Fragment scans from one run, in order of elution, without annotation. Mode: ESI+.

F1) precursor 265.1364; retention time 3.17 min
{123.0432, 5422}; {136.0730, 4914}; {149.0962, 4914}; {157.0665, 6270}; {163.0805, 4405}; {167.1067, 5083}; {173.1628, 4914}; {176.9782, 4575}; {183.0891, 6270}; {185.1347, 4744}; {205.8464, 5422}; {209.1179, 10000}; {243.1111, 4744}; {249.1444, 9149}

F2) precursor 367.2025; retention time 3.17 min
{181.0415, 1295}; {183.0810, 1205}; {193.0927, 1652}; {221.1291, 1697}; {231.1187, 1384}; {251.1211, 2590}; {285.0826, 1473}; {293.1312, 1250}; {309.1676, 2098}; {319.1060, 1652}; {323.2768, 1741}; {333.2203, 1384}; {365.1986, 2233}; {367.2066, 10000}

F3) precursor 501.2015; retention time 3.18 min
{93.0718, 2369}; {107.0475, 1908}; {109.0326, 1792}; {164.1045, 1849}; {184.0632, 1676}; {345.2064, 1849}; {391.2599, 1735}; {405.7059, 1908}; {413.3024, 1965}; {420.9652, 1849}; {474.6647, 1849}; {498.1921, 2544}; {499.2862, 1619}; {501.2086, 10000}

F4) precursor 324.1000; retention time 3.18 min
{107.0434, 6974}; {113.0469, 5814}; {113.0660, 10000}; {123.0812, 6046}; {139.0392, 6974}; {247.0643, 5582}; {249.0560, 6510}; {253.1141, 9072}; {265.1445, 6745}; {275.9835, 7908}; {276.0761, 8837}; {285.6848, 6278}; {291.0516, 5814}; {322.2152, 5814}

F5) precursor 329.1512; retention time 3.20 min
{109.0970, 3207}; {177.0046, 3462}; {190.0661, 3590}; {211.0739, 10000}; {234.0798, 6155}; {252.1011, 3334}; {253.1362, 3462}; {259.1792, 5900}; {267.0872, 3462}; {285.1059, 4490}; {311.1296, 3462}; {311.1994, 3721}; {313.2157, 3462}; {319.0901, 3721}

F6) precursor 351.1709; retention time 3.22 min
{115.1036, 9374}; {125.0983, 7291}; {175.1204, 9581}; {177.0601, 7916}; {181.1216, 8330}; {206.0433, 7705}; {250.0970, 7916}; {251.1262, 7084}; {268.0968, 7291}; {279.1350, 7291}; {282.1743, 7084}; {289.0738, 10000}; {296.0841, 9581}; {349.1998, 7291}

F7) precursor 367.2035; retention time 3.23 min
{157.1112, 1344}; {183.1023, 1383}; {206.1262, 1186}; {209.0816, 1265}; {210.0379, 1699}; {233.1208, 1344}; {239.0785, 1186}; {249.1436, 1265}; {258.0933, 1305}; {273.1057, 1383}; {365.1254, 1305}; {365.1601, 2015}; {365.1947, 3479}; {367.2079, 10000}

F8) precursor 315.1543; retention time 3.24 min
{107.0489, 10000}; {133.0654, 5103}; {134.0645, 1520}; {149.0589, 4426}; {153.0516, 1250}; {165.0957, 1081}; {177.0860, 1689}; {191.1073, 2939}; {192.1059, 1115}; {238.1097, 1317}; {277.0695, 1317}; {281.1759, 1115}; {297.1487, 1487}; {299.1406, 1149}

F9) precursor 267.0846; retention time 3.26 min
{97.0637, 5116}; {137.0993, 7209}; {167.1079, 6977}; {171.1273, 10000}; {173.0946, 7442}; {185.1318, 8140}; {203.0358, 5349}; {215.1494, 6279}; {217.0112, 7209}; {251.0997, 5581}; {251.1850, 5349}; {256.0563, 5814}; {264.0754, 6047}; {265.1412, 5814}

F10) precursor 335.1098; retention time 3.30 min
{117.0734, 5347}; {149.0377, 7673}; {160.9941, 7439}; {205.0726, 7908}; {206.9334, 6745}; {219.0667, 10000}; {234.1163, 7673}; {273.0467, 6046}; {277.1424, 5115}; {288.1369, 6745}; {292.0954, 8372}; {301.1811, 5582}; {333.1619, 5811}; {333.2064, 9536}

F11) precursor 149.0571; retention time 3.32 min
{93.0640, 2280}; {105.0307, 2280}; {108.0139, 3596}; {149.0597, 10000}

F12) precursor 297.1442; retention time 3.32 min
{149.1155, 2441}; {151.0401, 2520}; {163.1134, 2993}; {169.0494, 2520}; {181.0574, 2598}; {223.0706, 4172}; {237.0921, 5747}; {242.1213, 4331}; {250.0940, 2678}; {253.0695, 2913}; {279.1391, 10000}; {280.1408, 3308}; {295.1444, 2520}; {297.1455, 6694}

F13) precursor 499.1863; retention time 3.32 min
{97.0421, 1703}; {151.0394, 10000}; {169.0462, 3957}; {185.0776, 7309}; {285.1529, 1868}; {289.1396, 4890}; {289.6803, 2034}; {295.0863, 2252}; {306.6768, 2309}; {313.1044, 2638}; {350.0963, 2087}; {402.1393, 1813}; {470.2144, 1813}; {497.1476, 1979}

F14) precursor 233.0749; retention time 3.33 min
{128.0433, 301}; {147.1184, 245}; {161.0951, 396}; {185.0423, 414}; {186.1112, 358}; {187.0960, 584}; {188.1134, 471}; {203.9249, 245}; {206.0434, 942}; {216.1348, 358}; {217.1167, 715}; {221.1051, 226}; {231.0942, 282}; {233.0775, 10000}

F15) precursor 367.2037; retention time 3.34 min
{170.0893, 2011}; {181.0333, 1787}; {188.1162, 1787}; {230.0841, 2401}; {249.1482, 1843}; {251.1256, 10000}; {252.1323, 2904}; {293.1380, 2849}; {309.1297, 1787}; {309.1699, 1843}; {341.0891, 1956}; {349.1962, 3071}; {365.1446, 3631}; {365.1915, 6817}

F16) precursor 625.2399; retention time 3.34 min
{127.0447, 1440}; {151.0428, 1680}; {181.0510, 10000}; {182.0675, 2120}; {231.0669, 1720}; {265.1098, 1400}; {265.1428, 6401}; {325.0911, 2360}; {326.1329, 1400}; {327.1154, 1479}; {343.1067, 4319}; {351.1814, 2000}; {599.2147, 1440}; {622.0309, 3760}

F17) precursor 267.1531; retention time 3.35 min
{145.0964, 1616}; {195.0818, 1666}; {197.1288, 1666}; {206.0834, 1414}; {221.0518, 1566}; {223.1292, 1869}; {226.0721, 1465}; {233.1118, 1364}; {245.0429, 2070}; {248.1232, 1262}; {249.0609, 1414}; {249.1406, 1465}; {251.9935, 1465}; {267.1563, 10000}

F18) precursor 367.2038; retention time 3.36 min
{123.0448, 1197}; {172.0950, 939}; {205.1381, 1010}; {219.1372, 1174}; {251.1227, 4858}; {267.1520, 916}; {291.1551, 986}; {293.1327, 1572}; {306.1050, 963}; {309.1679, 1666}; {349.1972, 963}; {365.1330, 1361}; {365.1957, 2559}; {367.2091, 10000}

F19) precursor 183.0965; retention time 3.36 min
{95.0494, 995}; {95.0824, 1086}; {97.9682, 1448}; {123.0827, 1720}; {139.0742, 860}; {141.9661, 679}; {155.1454, 588}; {159.9445, 1177}; {159.9726, 1357}; {163.9665, 1583}; {164.0838, 1448}; {177.9810, 1131}; {179.0052, 1131}; {183.0987, 10000}

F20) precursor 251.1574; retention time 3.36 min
{85.0983, 836}; {98.1122, 731}; {107.0185, 887}; {123.0805, 705}; {141.1628, 809}; {171.1167, 757}; {191.1437, 757}; {209.0932, 836}; {211.0760, 914}; {221.0961, 914}; {228.0796, 757}; {233.0357, 914}; {234.9426, 783}; {251.1609, 10000}

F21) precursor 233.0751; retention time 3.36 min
{109.0221, 1658}; {137.0642, 1608}; {147.0773, 1306}; {160.0755, 955}; {165.0905, 1005}; {168.1030, 955}; {185.0883, 1859}; {195.0372, 1256}; {198.1393, 1608}; {199.1526, 1005}; {205.0554, 1458}; {214.0493, 1206}; {217.1049, 1206}; {233.0778, 10000}

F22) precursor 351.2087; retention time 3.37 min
{78.0827, 677}; {167.0743, 570}; {210.0878, 624}; {225.1208, 802}; {235.1045, 535}; {259.0508, 713}; {263.1213, 588}; {307.1442, 909}; {333.2050, 1105}; {333.2489, 641}; {334.2033, 927}; {349.1638, 553}; {349.1923, 570}; {351.2138, 10000}

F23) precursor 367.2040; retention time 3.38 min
{133.0947, 1487}; {138.0638, 1802}; {189.0951, 1442}; {203.1121, 1847}; {251.1251, 10000}; {252.1312, 1847}; {272.1355, 1487}; {277.0790, 1576}; {291.1971, 1666}; {293.1353, 1756}; {309.1629, 2388}; {310.1685, 1487}; {349.1945, 2343}; {365.1925, 4458}

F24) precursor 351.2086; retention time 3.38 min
{183.0995, 726}; {231.0788, 684}; {233.1541, 748}; {263.1180, 684}; {278.0844, 812}; {285.0954, 620}; {302.0833, 983}; {311.1813, 705}; {319.0647, 662}; {323.2617, 876}; {333.2060, 705}; {335.2184, 705}; {349.2005, 1154}; {351.2134, 10000}

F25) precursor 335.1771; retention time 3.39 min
{127.1096, 2952}; {140.9995, 2131}; {150.0579, 2295}; {212.9202, 2622}; {221.0782, 2869}; {235.1257, 3279}; {255.0118, 2952}; {288.0655, 2131}; {301.1564, 2213}; {316.1792, 2377}; {326.0965, 2377}; {329.0666, 2213}; {333.2050, 2213}; {335.1819, 10000}

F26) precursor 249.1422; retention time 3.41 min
{115.0586, 1053}; {125.0903, 1053}; {159.0365, 1165}; {163.0751, 1203}; {164.0736, 1090}; {171.1166, 940}; {189.0760, 1128}; {207.0392, 1466}; {215.0147, 977}; {227.0941, 1165}; {230.1202, 940}; {233.1146, 1203}; {241.0717, 940}; {249.1453, 10000}

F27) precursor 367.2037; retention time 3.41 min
{113.0446, 1271}; {185.0982, 1335}; {207.1064, 1042}; {234.1202, 1172}; {251.1241, 3159}; {271.1411, 1433}; {277.2482, 1108}; {293.1409, 1335}; {314.8881, 1075}; {323.2224, 1238}; {349.2010, 1498}; {365.1516, 1531}; {365.1948, 1857}; {367.2088, 10000}

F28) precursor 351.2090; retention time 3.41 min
{153.0563, 1584}; {194.9648, 1366}; {229.0731, 1366}; {230.9517, 1366}; {235.0928, 5903}; {237.0167, 1311}; {243.0982, 1476}; {249.0555, 1366}; {269.1346, 1748}; {289.1685, 1421}; {293.1338, 3279}; {333.2071, 3115}; {334.2347, 1530}; {351.2130, 10000}

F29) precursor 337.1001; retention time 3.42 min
{116.0648, 2500}; {153.0958, 2593}; {155.0263, 2686}; {175.1467, 2408}; {183.0834, 3334}; {199.1076, 2408}; {229.1243, 2965}; {250.1190, 2408}; {294.1715, 2408}; {315.6625, 2500}; {320.1970, 3427}; {327.1548, 3613}; {335.1525, 2779}; {335.1811, 10000}

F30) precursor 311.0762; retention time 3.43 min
{99.0138, 297}; {108.0440, 571}; {121.0979, 289}; {156.0111, 868}; {156.0776, 1775}; {157.0154, 352}; {157.1536, 305}; {167.1052, 344}; {218.0277, 532}; {245.1052, 782}; {253.7319, 313}; {262.1176, 313}; {309.1639, 391}; {311.0804, 10000}

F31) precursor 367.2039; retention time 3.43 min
{183.0983, 1879}; {195.9756, 2030}; {209.1220, 1472}; {233.0995, 1726}; {237.1701, 1472}; {251.1262, 4214}; {252.1262, 1523}; {263.0729, 1625}; {265.1413, 2793}; {272.0864, 1472}; {365.1241, 1523}; {365.1603, 1879}; {365.1893, 3604}; {367.2084, 10000}

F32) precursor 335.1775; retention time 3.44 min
{97.0656, 6153}; {171.0802, 5772}; {187.0524, 4616}; {199.0767, 5386}; {218.1272, 6153}; {241.0904, 5963}; {249.1091, 4233}; {279.1150, 4233}; {300.0621, 5577}; {300.1510, 4809}; {315.1675, 6153}; {317.1930, 4233}; {333.0674, 10000}; {333.1593, 4233}

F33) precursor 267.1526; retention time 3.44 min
{123.0805, 7002}; {140.9925, 7249}; {149.0376, 8248}; {150.0971, 8248}; {167.1027, 6502}; {177.0893, 10000}; {187.0769, 6502}; {209.0817, 7748}; {219.0960, 9001}; {231.1001, 8501}; {231.1365, 7748}; {240.1328, 6249}; {249.0667, 6002}; {265.1312, 8501}

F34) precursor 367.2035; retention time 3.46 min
{127.0716, 3923}; {139.1095, 2647}; {159.1019, 3235}; {175.1336, 3529}; {177.0919, 3138}; {219.1432, 2844}; {258.1029, 2747}; {311.0587, 3432}; {336.1053, 2844}; {347.1995, 3923}; {349.1578, 2941}; {349.2130, 3335}; {365.1365, 6670}; {365.1947, 10000}

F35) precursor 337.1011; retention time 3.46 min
{107.0495, 6037}; {109.0616, 4531}; {149.1033, 5472}; {163.0345, 5660}; {193.0703, 5284}; {235.0525, 4719}; {241.0905, 5660}; {251.0617, 6037}; {264.0461, 8494}; {277.1058, 5284}; {286.2097, 5852}; {317.1718, 7173}; {335.1239, 4907}; {335.1797, 10000}

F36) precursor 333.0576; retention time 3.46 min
{138.0639, 2642}; {149.0585, 10000}; {188.0506, 2830}; {189.1089, 2264}; {195.0762, 3113}; {225.0951, 2358}; {243.0363, 2737}; {264.0752, 3301}; {279.1384, 2546}; {295.0946, 2358}; {301.1291, 3113}; {322.1566, 3020}; {331.1619, 2546}; {331.2120, 2358}

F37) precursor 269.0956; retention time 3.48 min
{95.0844, 8203}; {139.1142, 8716}; {141.0493, 8716}; {159.0844, 9487}; {171.0803, 6924}; {183.0754, 7178}; {192.1528, 8975}; {193.0399, 8975}; {199.0965, 9229}; {209.0788, 10000}; {215.0558, 9229}; {234.9519, 7690}; {235.1595, 7437}; {253.9637, 8975}

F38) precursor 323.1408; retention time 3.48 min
{123.0430, 6578}; {135.0757, 6845}; {149.0596, 7106}; {165.1315, 7894}; {195.0984, 6317}; {205.1296, 6845}; {209.0673, 8422}; {223.0936, 6845}; {231.0548, 7366}; {237.1518, 6317}; {247.1329, 6317}; {249.1060, 6053}; {250.1191, 7894}; {303.0120, 10000}

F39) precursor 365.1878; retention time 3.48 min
{99.0752, 7200}; {105.0622, 6198}; {151.0404, 6198}; {221.1555, 6198}; {267.0317, 6397}; {270.0602, 6198}; {276.8672, 7001}; {309.1707, 10000}; {312.1203, 6198}; {321.1744, 6801}; {331.8400, 7200}; {345.1957, 6397}; {347.2255, 6801}; {363.1887, 7598}

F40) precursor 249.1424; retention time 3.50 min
{99.9892, 495}; {153.0861, 356}; {161.0169, 433}; {163.0728, 510}; {189.0927, 417}; {201.0459, 464}; {211.0475, 603}; {215.0998, 402}; {220.1292, 495}; {230.0903, 618}; {239.0542, 386}; {241.1340, 417}; {247.0767, 572}; {249.1453, 10000}

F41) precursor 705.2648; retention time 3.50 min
{127.0358, 1985}; {181.0503, 10000}; {240.9639, 1161}; {261.1162, 1273}; {309.1249, 1161}; {309.1547, 1199}; {321.1675, 1161}; {323.1390, 1311}; {343.0995, 4795}; {346.1932, 1236}; {352.2199, 1311}; {407.2054, 1461}; {409.2191, 1498}; {443.1843, 1199}

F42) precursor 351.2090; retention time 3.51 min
{99.0832, 4705}; {123.0431, 5148}; {123.0763, 3969}; {181.9725, 4705}; {238.1098, 3529}; {240.0960, 4264}; {242.0254, 5438}; {295.1633, 4557}; {309.0602, 4264}; {317.1614, 5000}; {331.1441, 3529}; {333.0530, 4264}; {349.1664, 8086}; {349.1945, 10000}

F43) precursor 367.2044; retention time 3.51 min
{96.0911, 3049}; {164.0815, 2372}; {249.1848, 2457}; {251.1061, 2288}; {265.1088, 2203}; {303.1995, 2457}; {311.9166, 2372}; {327.0220, 2288}; {332.2249, 2880}; {348.2582, 3049}; {349.2288, 3390}; {350.1822, 2288}; {357.1148, 2203}; {365.1954, 10000}

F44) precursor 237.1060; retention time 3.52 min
{99.0456, 824}; {111.1156, 549}; {113.0638, 824}; {155.0860, 742}; {158.0388, 549}; {164.0330, 1099}; {195.1041, 577}; {214.1136, 632}; {217.0229, 604}; {219.0549, 632}; {221.0816, 824}; {228.0889, 742}; {229.0372, 714}; {237.1095, 10000}

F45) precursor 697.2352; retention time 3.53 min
{181.0539, 7661}; {225.0911, 6596}; {273.1323, 10000}; {309.1126, 6170}; {313.0782, 6383}; {325.1986, 6383}; {351.2301, 7022}; {355.1411, 6170}; {367.2140, 7235}; {379.1164, 7235}; {383.2144, 6170}; {499.6999, 6596}; {570.1514, 6809}; {695.3715, 9148}

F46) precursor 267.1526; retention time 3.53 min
{109.0638, 5830}; {123.1182, 8051}; {131.0375, 8610}; {135.1290, 8330}; {139.1120, 7775}; {163.1059, 8885}; {168.1186, 8051}; {175.0152, 10000}; {181.1218, 7775}; {191.1080, 6665}; {216.1086, 6665}; {230.9369, 8051}; {249.1531, 7220}; {256.1233, 8610}

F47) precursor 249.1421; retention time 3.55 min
{99.0812, 891}; {102.9480, 833}; {113.0553, 862}; {117.0949, 1149}; {137.0946, 977}; {155.1082, 804}; {173.0578, 1035}; {189.1004, 920}; {194.0041, 833}; {207.0881, 1035}; {208.0665, 1006}; {226.9833, 804}; {231.1003, 862}; {249.1451, 10000}

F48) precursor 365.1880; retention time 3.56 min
{99.0415, 6724}; {109.0720, 5689}; {111.1177, 5862}; {117.0518, 6205}; {164.0763, 6032}; {183.0997, 6032}; {195.0957, 5516}; {201.0825, 5516}; {220.0788, 5689}; {245.1427, 6551}; {259.0926, 5862}; {289.1790, 7070}; {349.2162, 8968}; {363.1760, 10000}

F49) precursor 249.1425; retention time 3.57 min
{135.0826, 961}; {192.0506, 961}; {192.0975, 865}; {207.0966, 914}; {219.1167, 1010}; {231.0941, 1779}; {233.0358, 1490}; {233.0844, 1154}; {233.1087, 1202}; {238.7615, 914}; {240.0989, 961}; {241.1214, 2019}; {243.0860, 1298}; {249.1459, 10000}

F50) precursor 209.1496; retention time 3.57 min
{93.0332, 2913}; {107.0856, 3071}; {109.0991, 3228}; {120.0549, 2598}; {133.0282, 2362}; {133.0987, 10000}; {135.0734, 2913}; {137.0966, 9053}; {147.0870, 3228}; {149.1348, 2284}; {151.1089, 2756}; {152.0602, 2756}; {173.1364, 2678}; {192.1086, 2834}

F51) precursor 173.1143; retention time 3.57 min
{93.0659, 2520}; {95.0856, 8018}; {95.1232, 2290}; {99.0415, 2213}; {101.9924, 2520}; {109.1024, 3816}; {111.0442, 2749}; {113.0989, 2137}; {137.0968, 4734}; {138.1013, 2290}; {138.9639, 2290}; {150.0142, 2290}; {155.1055, 10000}; {156.1093, 2749}

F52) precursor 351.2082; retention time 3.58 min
{98.9742, 4744}; {101.0894, 5425}; {121.0498, 4575}; {127.0761, 4406}; {151.0697, 5083}; {198.9672, 5932}; {209.0472, 4914}; {211.1283, 5083}; {219.0931, 4744}; {234.1010, 7117}; {315.1570, 4575}; {337.2454, 5763}; {349.2036, 10000}; {349.3104, 5594}

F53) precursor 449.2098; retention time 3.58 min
{155.1032, 6277}; {159.0793, 6474}; {207.1024, 9803}; {268.1523, 8435}; {285.0822, 6277}; {305.1547, 5884}; {331.2018, 6277}; {337.2015, 6081}; {351.2141, 5884}; {374.1421, 5884}; {375.1751, 5884}; {393.2250, 10000}; {401.1741, 8435}; {433.2640, 10000}

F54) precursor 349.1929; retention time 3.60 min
{113.0626, 4917}; {158.1262, 5255}; {171.1052, 5932}; {180.0779, 5595}; {185.1181, 6270}; {189.1143, 5595}; {234.1131, 7117}; {249.1593, 4917}; {263.0567, 5595}; {263.1375, 7969}; {313.1611, 5932}; {318.1477, 5086}; {347.1400, 10000}; {347.1975, 5595}

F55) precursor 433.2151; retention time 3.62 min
{107.0487, 3157}; {173.1018, 2106}; {185.0560, 2106}; {187.1143, 2852}; {203.0678, 2676}; {239.0932, 2150}; {243.1066, 2983}; {267.1387, 1930}; {307.1693, 10000}; {349.1895, 2808}; {350.1822, 3157}; {361.1869, 2632}; {362.1844, 2896}; {433.2159, 2456}

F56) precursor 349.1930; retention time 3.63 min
{89.0564, 2236}; {120.0921, 2112}; {137.0970, 1677}; {212.0439, 1740}; {249.0088, 1863}; {251.0588, 2546}; {289.1012, 1740}; {315.1006, 1987}; {326.1978, 1863}; {329.1286, 1740}; {331.2890, 1740}; {341.9615, 2299}; {347.1812, 3167}; {349.1970, 10000}

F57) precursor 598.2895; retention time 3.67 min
{167.0683, 1658}; {184.0747, 10000}; {205.0810, 1824}; {223.1232, 2708}; {255.1041, 1824}; {258.0292, 2155}; {283.1485, 3867}; {287.0693, 2100}; {308.1641, 1879}; {337.0916, 2321}; {337.1866, 2100}; {376.1939, 1824}; {566.6467, 2100}; {598.2906, 2430}

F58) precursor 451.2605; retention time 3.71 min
{173.1199, 728}; {223.1263, 704}; {255.1360, 869}; {310.0865, 916}; {335.1239, 751}; {335.1931, 822}; {341.9281, 892}; {393.2020, 751}; {410.1338, 892}; {423.1166, 775}; {431.2664, 1151}; {443.6703, 798}; {449.2487, 2159}; {451.2667, 10000}

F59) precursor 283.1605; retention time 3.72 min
{107.0500, 10000}; {113.0628, 2644}; {142.0990, 2148}; {149.0984, 2231}; {167.1362, 2148}; {168.0798, 3801}; {195.1735, 2644}; {241.0935, 2067}; {255.1583, 2067}; {264.1237, 3306}; {265.1393, 2727}; {265.1637, 2727}; {267.1520, 2810}; {275.0939, 2231}

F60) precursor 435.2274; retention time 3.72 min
{105.0703, 10000}; {107.0865, 8807}; {220.1142, 8570}; {236.0979, 9763}; {266.1342, 9288}; {305.1824, 8807}; {307.1477, 8332}; {353.1022, 9045}; {373.2181, 7858}; {395.0898, 7140}; {401.2252, 7620}; {403.1302, 8095}; {413.1561, 7140}; {433.1792, 9045}

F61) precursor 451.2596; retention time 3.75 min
{127.0807, 1250}; {161.0877, 1289}; {227.1213, 1133}; {251.1220, 1836}; {257.0964, 1211}; {335.1902, 1641}; {366.1731, 1172}; {391.1811, 1328}; {391.2178, 1328}; {431.2275, 2891}; {432.2094, 1172}; {449.2190, 2031}; {449.2379, 2461}; {451.2603, 10000}

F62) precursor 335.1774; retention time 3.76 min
{97.0676, 7028}; {99.0456, 6220}; {99.0793, 5948}; {137.0200, 8112}; {160.9664, 6760}; {193.0982, 10000}; {202.1741, 8380}; {221.0490, 6760}; {255.0122, 6220}; {259.2787, 7028}; {278.1214, 5948}; {283.1590, 7572}; {289.0944, 8112}; {315.1642, 6220}

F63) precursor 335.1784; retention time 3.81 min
{97.0675, 1804}; {99.0791, 1340}; {123.0805, 1598}; {150.0580, 1340}; {224.1000, 1495}; {256.9012, 1598}; {289.1652, 1649}; {312.6622, 2166}; {313.1272, 1804}; {317.2213, 1547}; {321.0421, 1649}; {333.1363, 1649}; {333.2016, 1753}; {335.1830, 10000}

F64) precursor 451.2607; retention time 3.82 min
{141.0516, 2671}; {152.0430, 2367}; {173.1022, 3130}; {225.0789, 2520}; {262.1885, 2520}; {267.1617, 5190}; {321.1421, 2520}; {335.1880, 3970}; {356.6736, 3281}; {409.1582, 2595}; {433.2287, 3435}; {449.0906, 2520}; {449.2411, 6411}; {451.2673, 10000}

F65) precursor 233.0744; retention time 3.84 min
{79.8773, 2742}; {99.0456, 1777}; {146.9929, 2371}; {151.1090, 2222}; {155.1033, 1704}; {173.0527, 2444}; {173.1208, 1926}; {179.1039, 2444}; {201.1249, 2074}; {202.0977, 3110}; {207.1226, 1777}; {217.1608, 3110}; {220.0316, 2148}; {233.0774, 10000}

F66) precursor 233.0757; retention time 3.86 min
{101.0534, 2661}; {111.0821, 2903}; {151.0527, 887}; {168.9563, 2017}; {184.0739, 1290}; {185.0479, 1854}; {195.9117, 2500}; {199.1360, 2097}; {217.1433, 1936}; {227.0584, 1451}; {233.0762, 10000}

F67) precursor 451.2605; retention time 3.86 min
{197.1177, 1963}; {203.0728, 1963}; {213.1124, 2822}; {221.1319, 1902}; {229.1518, 1902}; {261.1419, 2332}; {263.1259, 1963}; {267.1263, 2393}; {431.2428, 2086}; {432.1605, 2147}; {433.2542, 2086}; {442.2164, 2515}; {449.2486, 2944}; {451.2664, 10000}

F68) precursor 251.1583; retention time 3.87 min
{101.0614, 682}; {151.0674, 649}; {173.1287, 1039}; {190.0771, 1299}; {191.0873, 942}; {227.0944, 1039}; {229.9967, 844}; {233.0785, 746}; {233.1484, 812}; {234.1225, 942}; {235.1353, 714}; {243.0458, 1039}; {244.0994, 1266}; {251.1607, 10000}

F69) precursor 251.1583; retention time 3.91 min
{91.0520, 496}; {141.0210, 653}; {149.0912, 473}; {169.1090, 630}; {174.0180, 518}; {179.0452, 721}; {216.0675, 450}; {232.0913, 518}; {233.0753, 563}; {233.1179, 923}; {233.1446, 540}; {242.0996, 766}; {249.0903, 721}; {251.1617, 10000}

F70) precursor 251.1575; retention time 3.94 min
{141.0234, 1067}; {169.0365, 567}; {169.1194, 1133}; {173.1234, 700}; {175.0441, 1067}; {175.1021, 767}; {191.1053, 733}; {195.8364, 1067}; {216.1115, 1166}; {223.0669, 1033}; {232.1126, 800}; {233.1423, 900}; {235.0833, 867}; {251.1610, 10000}

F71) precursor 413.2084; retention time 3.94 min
{99.0792, 5159}; {121.1002, 4690}; {163.0753, 4845}; {181.0575, 4532}; {253.0347, 4845}; {311.2169, 5940}; {334.1623, 5940}; {336.0836, 4845}; {349.1953, 4690}; {353.0762, 4845}; {375.1522, 5782}; {403.1945, 5159}; {411.1978, 10000}; {411.2365, 6877}

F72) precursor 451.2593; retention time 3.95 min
{91.0558, 3793}; {123.0873, 3564}; {223.0967, 3677}; {223.9929, 3449}; {245.1397, 3793}; {261.0984, 3909}; {285.1833, 3449}; {303.1231, 3564}; {335.1737, 4024}; {362.6791, 4140}; {405.1563, 3677}; {419.8542, 3564}; {433.2608, 3909}; {449.2541, 10000}

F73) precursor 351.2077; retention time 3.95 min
{174.1547, 5606}; {183.0055, 4699}; {183.0836, 4244}; {191.1135, 4852}; {203.1408, 4852}; {209.1202, 5305}; {234.1163, 8034}; {243.1451, 6517}; {294.7118, 4396}; {323.0975, 5000}; {333.1947, 4396}; {335.2152, 5000}; {349.2021, 10000}; {349.4297, 5000}

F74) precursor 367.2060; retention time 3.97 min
{95.0455, 3000}; {207.0737, 2333}; {213.0453, 3167}; {251.1532, 2417}; {252.1420, 2500}; {267.1413, 2500}; {268.1718, 2749}; {280.1241, 2333}; {293.1649, 3333}; {331.1983, 2417}; {351.1030, 2749}; {351.2000, 3416}; {365.2291, 2666}; {367.2038, 10000}

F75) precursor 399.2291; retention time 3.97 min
{95.0882, 6341}; {105.0601, 6588}; {151.0379, 8292}; {155.1156, 8779}; {195.1040, 6341}; {201.0513, 8049}; {217.1401, 6341}; {221.1584, 6097}; {245.1488, 7075}; {298.2366, 7562}; {361.1710, 9513}; {365.2282, 6341}; {384.1190, 7318}; {397.2302, 10000}

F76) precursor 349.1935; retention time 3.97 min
{111.0778, 8260}; {132.1087, 7612}; {165.1084, 6089}; {173.0525, 5870}; {190.0989, 7612}; {233.1087, 8044}; {242.1212, 8914}; {261.1642, 5870}; {276.1353, 7175}; {291.1769, 7175}; {304.1257, 5870}; {318.9333, 6959}; {346.0427, 8044}; {347.1856, 10000}

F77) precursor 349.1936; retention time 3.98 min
{108.0490, 7502}; {162.0569, 9250}; {171.1088, 7502}; {179.0744, 8252}; {182.0474, 7001}; {183.1453, 8753}; {190.0974, 7502}; {227.1661, 10000}; {259.0827, 7254}; {267.1203, 8003}; {285.1223, 9006}; {291.1020, 7502}; {320.1506, 8500}; {333.2206, 8003}

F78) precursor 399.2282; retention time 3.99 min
{99.0434, 1722}; {149.0850, 1888}; {171.1140, 1666}; {205.0695, 1888}; {209.0758, 1833}; {261.1383, 1611}; {266.0561, 2389}; {280.1539, 1611}; {312.1130, 1611}; {363.2060, 1945}; {365.2318, 1666}; {397.1121, 1945}; {397.2183, 2389}; {399.2321, 10000}

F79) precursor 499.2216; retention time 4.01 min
{95.0532, 572}; {104.0582, 627}; {137.0641, 591}; {143.1045, 609}; {196.0982, 572}; {233.0843, 554}; {241.0316, 535}; {261.1103, 10000}; {262.1129, 3413}; {263.1151, 1273}; {271.1017, 572}; {273.0431, 554}; {434.1743, 535}; {497.2239, 793}

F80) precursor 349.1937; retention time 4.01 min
{192.1444, 2328}; {207.0937, 2241}; {221.1139, 3362}; {223.1440, 3188}; {251.1121, 2413}; {261.1192, 2585}; {262.0886, 1982}; {275.1730, 2069}; {279.1715, 2413}; {286.2062, 1982}; {297.1781, 2759}; {326.0248, 2069}; {329.0992, 1897}; {349.1979, 10000}

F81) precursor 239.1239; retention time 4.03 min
{95.0513, 361}; {105.0324, 2786}; {117.0907, 373}; {156.0371, 443}; {163.0243, 361}; {163.0748, 10000}; {164.0796, 1294}; {169.0649, 466}; {175.1151, 361}; {209.1191, 385}; {216.0644, 431}; {219.1019, 420}; {220.0861, 373}; {239.1266, 618}

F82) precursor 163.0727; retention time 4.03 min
{84.9587, 1331}; {95.0436, 1035}; {97.1029, 1232}; {103.0571, 1281}; {105.0326, 6157}; {105.0581, 1428}; {106.0319, 936}; {106.1078, 1428}; {116.0305, 1774}; {125.9896, 1379}; {143.9734, 1428}; {143.9949, 1331}; {146.0213, 1133}; {163.0755, 10000}

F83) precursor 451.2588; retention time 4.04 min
{112.0854, 1852}; {163.0726, 1528}; {177.1237, 1482}; {185.0856, 1666}; {261.1129, 2084}; {267.1552, 1620}; {335.1788, 5879}; {336.1490, 2084}; {393.2216, 2454}; {433.2628, 1528}; {449.1799, 2084}; {449.2273, 1991}; {449.2577, 2871}; {451.2653, 10000}

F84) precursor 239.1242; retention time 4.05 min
{105.0339, 2825}; {106.0356, 1121}; {121.0978, 942}; {125.0947, 1211}; {153.1302, 897}; {163.0744, 10000}; {164.0809, 1166}; {175.0596, 942}; {179.0716, 1300}; {203.0979, 1166}; {205.1265, 1345}; {213.1091, 1390}; {222.0772, 1076}; {231.0484, 1436}

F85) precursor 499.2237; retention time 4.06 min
{95.0493, 979}; {195.1038, 1009}; {201.0229, 950}; {207.1107, 979}; {237.0503, 1068}; {261.1081, 10000}; {262.1125, 1840}; {321.1276, 1187}; {327.0826, 950}; {351.0429, 1127}; {459.0786, 1039}; {496.1749, 950}; {497.1291, 979}; {497.2370, 920}

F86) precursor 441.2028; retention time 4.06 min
{155.8132, 877}; {165.0570, 927}; {173.1231, 927}; {231.1160, 902}; {245.1486, 852}; {267.0476, 927}; {267.1161, 1954}; {279.1646, 927}; {291.1256, 952}; {367.1904, 952}; {378.1275, 927}; {397.1821, 1003}; {423.2055, 902}; {441.2086, 10000}

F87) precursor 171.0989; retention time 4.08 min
{93.0698, 1733}; {95.0844, 1644}; {97.0303, 1022}; {99.0558, 1466}; {100.0449, 1111}; {101.0234, 2622}; {107.0854, 3423}; {111.0412, 1555}; {115.0416, 1466}; {125.0904, 1111}; {133.0627, 1689}; {151.0746, 1422}; {153.0909, 1111}; {171.1022, 10000}

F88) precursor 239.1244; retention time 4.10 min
{99.0823, 1010}; {105.0325, 4272}; {106.0358, 447}; {117.0917, 2930}; {117.1251, 381}; {123.0476, 464}; {160.9891, 397}; {163.0757, 10000}; {163.1491, 414}; {164.0789, 1342}; {165.0855, 530}; {179.1119, 414}; {185.0543, 513}; {239.1260, 1010}

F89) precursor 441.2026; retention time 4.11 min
{153.0879, 8609}; {183.1025, 7500}; {199.9264, 7777}; {249.0945, 8891}; {265.0471, 7777}; {266.0889, 7777}; {273.1092, 9168}; {293.0799, 8609}; {338.0946, 8891}; {360.0443, 8332}; {368.0923, 8891}; {410.9411, 8609}; {421.2878, 9446}; {439.2297, 10000}

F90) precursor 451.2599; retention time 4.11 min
{179.0666, 1587}; {235.0955, 2169}; {251.0903, 1799}; {253.1013, 1746}; {262.1050, 1799}; {262.1308, 1746}; {275.8378, 2010}; {279.1179, 1852}; {281.1986, 1641}; {309.1717, 2646}; {349.9660, 1904}; {433.2546, 2751}; {449.2491, 6084}; {451.2651, 10000}

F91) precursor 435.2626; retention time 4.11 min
{175.0758, 5334}; {213.1110, 10000}; {231.1236, 4936}; {231.1313, 6404}; {236.1624, 5603}; {238.1343, 4670}; {245.1327, 7735}; {261.1083, 4533}; {283.1455, 4533}; {293.1617, 4670}; {299.0215, 5736}; {310.6656, 4803}; {377.2252, 5201}; {401.2188, 6802}

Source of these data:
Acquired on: maXis
Method: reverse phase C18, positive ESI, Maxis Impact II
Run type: blank
Data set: Lululemon clothes study
Tags: clothes, beauty
Repository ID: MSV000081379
